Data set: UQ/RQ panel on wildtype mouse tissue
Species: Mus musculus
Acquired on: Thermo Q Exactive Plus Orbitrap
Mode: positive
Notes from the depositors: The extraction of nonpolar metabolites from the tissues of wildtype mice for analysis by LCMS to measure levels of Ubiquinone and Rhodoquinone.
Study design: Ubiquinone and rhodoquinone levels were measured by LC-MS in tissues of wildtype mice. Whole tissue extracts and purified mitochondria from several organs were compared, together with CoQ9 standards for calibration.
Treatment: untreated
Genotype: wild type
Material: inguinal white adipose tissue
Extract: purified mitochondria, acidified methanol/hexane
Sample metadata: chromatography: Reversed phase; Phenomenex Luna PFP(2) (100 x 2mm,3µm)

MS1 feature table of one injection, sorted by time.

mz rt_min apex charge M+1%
948.761 4.54 4.2e4 - -
876.643 4.54 3.9e4 - -
671.562 4.54 3.6e4 - -
927.737 4.54 3.5e4 - -
874.783 4.54 3.5e4 - -
806.670 4.54 3.4e4 - -
976.760 4.54 3.4e4 - -
926.740 4.54 3.4e4 - -
887.671 4.54 3.2e4 - -
767.661 4.54 2.8e4 - -
723.648 4.54 2.8e4 - -
900.788 4.54 2.7e4 - -
784.466 4.54 2.6e4 - -
809.570 4.54 2.4e4 - -
760.451 4.54 2.2e4 - -
772.491 4.54 1.8e4 - -
711.445 4.55 4.9e4 - -
663.569 4.55 4.7e4 - -
703.559 4.55 4.4e4 - -
651.439 4.55 4.0e4 - -
883.701 4.55 3.8e4 - -
741.602 4.55 3.8e4 - -
950.749 4.55 2.8e4 - -
731.603 4.55 2.4e4 - -
611.623 4.55 2.3e4 - -
635.459 4.55 2.2e4 - -
735.640 4.55 2.0e4 - -
651.610 4.55 1.9e4 - -
748.661 4.55 1.9e4 - -
616.461 4.56 4.1e4 - -
656.522 4.57 4.7e4 - -
667.459 4.57 3.9e4 - -
978.781 4.57 3.6e4 - -
615.591 4.57 3.5e4 - -
643.379 4.57 2.8e4 - -
669.034 4.57 2.1e4 - -
609.308 4.58 4.5e4 - -
607.309 4.58 4.5e4 - -
767.534 4.58 4.3e4 - -
755.630 4.58 4.3e4 1 72
608.311 4.58 3.4e4 - -
619.337 4.58 3.1e4 - -
908.744 4.59 5.9e4 - -
909.717 4.59 5.5e4 - -
754.636 4.59 5.1e4 - -
730.424 4.59 4.3e4 - -
744.596 4.59 3.4e4 - -
678.605 4.59 3.2e4 - -
618.339 4.59 3.0e4 - -
940.844 4.60 5.9e4 - -
610.621 4.60 5.9e4 - -
897.734 4.60 5.9e4 - -
840.677 4.60 5.6e4 - -
907.673 4.60 4.4e4 - -
607.573 4.60 3.3e4 - -
654.586 4.60 2.4e4 - -
774.448 4.60 1.9e4 - -
664.600 4.61 5.9e4 - -
638.572 4.61 5.1e4 - -
666.609 4.61 4.7e4 - -
781.651 4.61 4.4e4 - -
807.674 4.61 3.6e4 - -
702.548 4.61 3.3e4 - -
797.524 4.61 2.9e4 - -
668.617 4.61 2.8e4 - -
746.414 4.61 2.2e4 - -
667.561 4.61 1.9e4 - -
950.793 4.62 4.1e4 - -
782.658 4.62 3.7e4 - -
742.613 4.62 3.1e4 - -
929.731 4.62 2.7e4 - -
789.619 4.62 2.5e4 - -
626.585 4.62 2.5e4 - -
635.984 4.62 1.3e4 - -
863.616 4.63 6.1e4 - -
689.614 4.63 6.1e4 - -
936.748 4.63 6.0e4 - -
944.735 4.63 5.8e4 - -
615.581 4.63 5.4e4 - -
610.533 4.63 5.4e4 - -
869.720 4.63 5.2e4 - -
859.687 4.63 4.9e4 - -
937.726 4.63 4.7e4 - -
828.676 4.63 4.0e4 - -
945.719 4.63 3.9e4 - -
856.672 4.63 3.6e4 - -
632.473 4.63 2.9e4 - -
769.627 4.63 2.8e4 - -
697.583 4.63 1.9e4 - -
865.696 4.64 5.7e4 - -
891.690 4.64 5.5e4 - -
913.709 4.64 5.3e4 - -
862.610 4.64 5.2e4 - -
923.756 4.64 4.9e4 - -
747.655 4.64 3.8e4 - -
697.467 4.65 5.8e4 - -
885.687 4.65 5.0e4 - -
805.570 4.65 4.1e4 - -
748.539 4.65 3.6e4 - -
621.439 4.65 3.1e4 - -
